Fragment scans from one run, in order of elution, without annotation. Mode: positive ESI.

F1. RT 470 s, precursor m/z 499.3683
mz = [89.057,132.117,145.100,213.139,246.142,260.132,365.294,367.322,382.287,421.323,456.320,458.273,497.365,499.367]
intensity = [9,10,10,9,10,9,10,11,10,10,10,10,37,100]

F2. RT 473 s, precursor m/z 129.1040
mz = [102.102,129.103]
intensity = [30,100]

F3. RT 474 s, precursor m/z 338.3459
mz = [100.075,114.091,126.126,129.086,139.990,165.158,170.155,175.115,184.175,212.197,321.312,321.342,336.252,338.347]
intensity = [23,29,25,23,26,27,22,30,32,37,26,38,27,100]

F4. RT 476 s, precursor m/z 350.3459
mz = [109.097,114.091,137.132,151.098,180.177,184.156,194.030,238.216,289.975,303.309,308.331,325.752,339.699,350.348]
intensity = [15,18,18,16,15,14,15,14,25,16,21,18,20,100]

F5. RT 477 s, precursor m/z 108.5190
mz = [98.011]
intensity = [100]

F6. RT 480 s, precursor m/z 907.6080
mz = [155.059,177.113,200.176,220.069,423.338,479.828,549.343,617.817,623.156,789.416,852.471,886.602,904.683,907.604]
intensity = [12,11,11,11,14,10,10,12,12,10,11,10,16,100]

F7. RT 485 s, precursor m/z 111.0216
mz = [99.948,100.010,100.036,109.018]
intensity = [66,74,55,100]

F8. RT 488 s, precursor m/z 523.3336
mz = [260.179,365.273,366.291,376.367,381.293,398.249,412.200,456.264,463.305,464.321,480.356,507.431,521.374,523.335]
intensity = [15,24,12,12,14,14,13,12,16,13,28,15,12,100]

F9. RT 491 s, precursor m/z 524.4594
mz = [89.061,133.093,177.111,255.062,261.204,296.184,301.225,350.245,487.400,506.424,507.434,508.434,522.620,524.459]
intensity = [53,38,37,28,29,27,29,29,25,32,47,47,31,100]

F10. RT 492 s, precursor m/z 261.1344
mz = [133.170,184.104,201.168,253.220,254.043,261.136]
intensity = [2,15,17,9,14,100]

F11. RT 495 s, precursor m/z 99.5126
mz = [88.003,89.001,97.009,98.007]
intensity = [100,98,31,75]

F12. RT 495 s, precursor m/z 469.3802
mz = [128.156,141.090,189.172,233.084,366.886,405.371,444.199,449.376,449.444,453.389,461.917,466.955,467.815,469.380]
intensity = [44,30,33,30,38,31,34,47,37,39,39,34,32,100]

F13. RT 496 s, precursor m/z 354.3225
mz = [77.041,95.019,99.063,101.045,113.080,129.072,153.943,259.235,313.196,314.302,320.258,331.308,332.314,354.321]
intensity = [12,19,17,13,15,14,10,10,11,22,12,70,12,100]

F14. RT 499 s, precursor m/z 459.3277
mz = [95.084,116.070,135.115,148.053,153.125,188.101,207.209,291.203,327.884,356.146,425.337,457.270,457.365,459.327]
intensity = [13,11,10,10,19,12,11,10,11,12,10,10,21,100]

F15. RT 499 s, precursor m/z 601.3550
mz = [135.046,189.055,190.061,200.077,205.063,266.989,321.152,428.192,463.113,471.217,472.227,535.245,599.454,601.361]
intensity = [52,100,21,21,20,24,62,21,25,81,32,24,22,29]

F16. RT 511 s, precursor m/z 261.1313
mz = [93.074,117.123,128.965,134.994,135.064,136.073,173.030,183.089,205.169,219.116,220.130,230.005,244.129,261.131]
intensity = [2,2,12,21,4,9,13,13,14,11,11,9,12,100]

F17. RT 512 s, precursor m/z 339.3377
mz = [87.058,97.101,114.092,143.119,156.135,171.142,184.175,184.893,209.141,227.206,230.986,256.258,321.309,339.336]
intensity = [13,16,17,13,14,19,15,14,21,17,15,26,15,100]

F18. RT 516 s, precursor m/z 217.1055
mz = [116.043,118.147,131.078,140.145,154.065,175.128,191.062,192.041,202.105,208.119,208.894,217.106]
intensity = [31,4,44,4,38,25,12,25,35,4,45,100]

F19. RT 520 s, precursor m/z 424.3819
mz = [121.105,175.146,201.168,203.189,218.202,219.177,227.184,255.223,327.269,339.296,381.353,400.240,408.353,422.372]
intensity = [58,68,56,67,71,66,56,62,100,66,58,58,61,83]

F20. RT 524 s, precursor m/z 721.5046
mz = [226.952,252.982,283.263,303.169,313.277,383.138,436.240,439.209,551.327,551.531,607.400,719.406,719.478,721.508]
intensity = [32,31,37,29,28,54,30,32,39,34,39,100,48,91]

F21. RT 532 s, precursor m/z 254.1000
mz = [99.076,146.996,172.099,196.119,201.162,205.121,229.026,231.026,236.094,237.137,238.243,239.137,254.100]
intensity = [39,15,100,30,30,32,21,17,21,34,39,33,91]

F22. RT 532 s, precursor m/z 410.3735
mz = [97.064,97.105,169.197,204.182,234.179,235.206,250.178,263.268,338.341,366.426,376.322,377.320,408.363,410.374]
intensity = [24,27,28,26,26,24,24,24,26,28,43,33,33,100]

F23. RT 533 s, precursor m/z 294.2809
mz = [90.977,165.018,178.887,189.108,203.184,216.988,226.081,226.953,235.145,239.131,273.008,275.260,277.133,294.279]
intensity = [45,23,21,20,19,19,26,35,27,18,21,28,27,100]

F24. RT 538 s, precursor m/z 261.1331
mz = [98.866,120.987,132.985,153.981,159.995,172.121,175.092,184.102,189.094,216.087,227.156,241.201,241.826,261.130]
intensity = [13,11,12,8,10,10,10,5,17,10,9,10,6,100]

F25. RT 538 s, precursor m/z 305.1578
mz = [90.974,143.980,162.915,183.079,184.991,191.890,212.107,233.100,245.862,269.188,296.063,303.180,303.211,305.158]
intensity = [9,9,13,10,10,15,10,13,13,11,10,10,15,100]

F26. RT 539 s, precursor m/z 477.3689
mz = [96.925,111.092,153.008,155.064,184.894,200.866,239.122,242.051,384.173,431.858,433.355,435.315,439.757,463.432]
intensity = [100,64,90,67,68,84,96,73,68,65,74,72,79,68]

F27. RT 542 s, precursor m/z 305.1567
mz = [90.974,129.071,230.015,238.925,244.896,249.136,259.936,267.062,269.864,281.689,281.893,303.100,303.142,305.158]
intensity = [11,8,13,9,14,9,9,8,13,12,9,9,11,100]

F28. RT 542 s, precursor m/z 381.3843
mz = [87.058,95.088,123.120,151.150,171.158,219.211,266.257,270.011,270.288,312.082,321.312,322.162,337.316,381.386]
intensity = [23,18,20,19,26,21,21,19,24,20,19,19,22,100]

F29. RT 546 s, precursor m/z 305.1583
mz = [80.950,90.974,113.056,129.100,139.993,175.124,207.122,217.097,246.155,248.143,287.148,303.111,303.156,305.160]
intensity = [25,16,18,21,47,16,22,18,15,17,16,22,13,100]

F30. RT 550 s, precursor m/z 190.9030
mz = [80.943,87.043,107.973,148.997,149.075,162.096,164.084,164.102]
intensity = [55,43,81,69,44,55,61,100]

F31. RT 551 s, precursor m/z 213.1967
mz = [119.063,130.085,144.111,213.196]
intensity = [17,35,17,100]

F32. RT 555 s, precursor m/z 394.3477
mz = [143.120,158.965,183.176,201.053,226.952,242.844,248.889,258.941,322.255,323.260,349.363,350.371,392.361,394.348]
intensity = [6,9,5,8,9,6,6,7,5,6,9,5,11,100]

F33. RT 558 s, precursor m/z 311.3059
mz = [135.045,136.045,151.145,161.098,178.120,187.106,239.150,242.850,242.933,266.144,268.263,294.284,309.293,311.306]
intensity = [16,20,14,14,20,15,13,15,13,21,14,15,14,100]

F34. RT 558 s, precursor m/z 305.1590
mz = [80.949,113.068,158.958,168.040,188.029,192.105,192.878,210.899,236.920,248.237,249.130,301.935,303.150,305.158]
intensity = [21,14,11,13,12,15,12,14,12,12,11,12,14,100]

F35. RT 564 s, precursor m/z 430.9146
mz = [90.974,158.968,175.951,192.025,226.951,240.967,244.073,284.694,289.106,294.093,362.147,385.781,428.323,429.390]
intensity = [48,84,33,37,100,36,44,33,33,33,31,34,34,64]

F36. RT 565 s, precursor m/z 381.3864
mz = [97.099,100.116,154.061,158.963,166.123,169.174,197.229,209.191,219.213,241.230,338.348,363.331,379.156,381.383]
intensity = [31,29,32,66,26,26,30,26,31,30,69,28,34,100]

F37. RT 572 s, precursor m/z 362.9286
mz = [90.975,107.967,122.959,129.101,158.963,161.207,175.959,212.070,226.954,226.998,228.961,293.105,360.178,361.153]
intensity = [79,42,38,36,97,31,31,27,84,42,36,42,34,100]

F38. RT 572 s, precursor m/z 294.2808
mz = [90.975,147.120,154.127,158.965,159.967,167.042,183.052,223.150,226.954,233.231,247.242,250.860,263.126,294.280]
intensity = [21,17,15,100,21,18,18,18,58,16,12,14,14,79]

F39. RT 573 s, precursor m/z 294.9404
mz = [90.976,101.073,111.115,114.094,124.057,158.961,159.967,182.190,216.114,226.953,279.233,293.092,293.237,294.936]
intensity = [46,25,20,36,20,62,26,35,22,100,25,21,24,34]

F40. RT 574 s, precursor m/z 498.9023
mz = [96.952,107.971,153.070,184.891,200.949,224.078,226.953,261.931,278.944,360.786,370.805,377.014,432.314,496.465]
intensity = [35,32,31,30,56,40,100,32,28,30,31,32,38,29]

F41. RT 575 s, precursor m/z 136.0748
mz = [82.883,94.067,96.083,102.077,136.075]
intensity = [4,52,44,8,100]

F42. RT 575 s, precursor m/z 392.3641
mz = [111.113,124.088,152.103,158.965,184.893,195.090,206.891,223.891,226.953,246.099,263.155,347.330,349.356,392.365]
intensity = [25,36,41,24,24,26,28,25,49,24,26,25,25,100]

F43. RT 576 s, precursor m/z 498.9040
mz = [80.949,90.978,97.100,116.127,118.085,158.964,226.953,234.908,257.197,372.181,392.744,424.381,443.116,451.484]
intensity = [28,26,28,24,25,100,64,28,36,25,24,28,24,26]

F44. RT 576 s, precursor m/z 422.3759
mz = [90.975,123.117,158.965,197.073,216.924,217.085,226.953,292.925,348.324,350.345,355.166,364.136,376.321,422.375]
intensity = [30,30,28,28,44,29,30,31,28,27,33,32,54,100]

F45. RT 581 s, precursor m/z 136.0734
mz = [96.085,109.077,117.958,136.071]
intensity = [46,58,34,100]

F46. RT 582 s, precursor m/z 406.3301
mz = [135.005,162.135,171.194,179.157,221.179,255.065,293.317,303.084,333.309,338.864,360.327,361.322,364.322,406.332]
intensity = [14,16,13,13,13,13,13,13,15,16,18,30,13,100]

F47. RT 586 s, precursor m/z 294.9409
mz = [90.976,99.080,149.138,153.166,158.965,168.048,170.971,175.949,183.082,191.186,226.953,233.921,250.894,293.170]
intensity = [31,17,26,19,91,18,21,20,20,19,100,18,32,22]

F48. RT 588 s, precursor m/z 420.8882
mz = [90.980,125.113,133.105,158.959,211.105,216.924,218.922,226.953,350.350,351.344,359.296,377.320,418.339,419.238]
intensity = [37,29,30,23,31,52,30,100,25,34,24,28,23,46]

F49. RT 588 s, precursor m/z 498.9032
mz = [90.977,158.963,176.065,208.134,226.953,248.012,293.065,298.924,320.862,334.192,388.312,400.935,450.995,497.376]
intensity = [28,47,29,27,100,23,24,28,24,28,22,26,23,33]

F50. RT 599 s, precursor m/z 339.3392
mz = [115.947,143.116,198.115,244.891,252.115,255.129,263.079,264.739,275.947,287.126,290.881,295.203,304.144,339.340]
intensity = [49,32,38,34,35,51,35,37,36,41,43,32,34,100]

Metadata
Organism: Homo sapiens
Instrument: maXis
Preparation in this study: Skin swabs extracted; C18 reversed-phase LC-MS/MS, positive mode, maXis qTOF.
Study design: Skin swabs from Hadza people and from chimpanzees, plus environmental items such as repellents, were profiled by untargeted LC-MS/MS. The design compares skin of different body sites and species against control blanks.
Method: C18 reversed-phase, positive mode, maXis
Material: skin swab
Project: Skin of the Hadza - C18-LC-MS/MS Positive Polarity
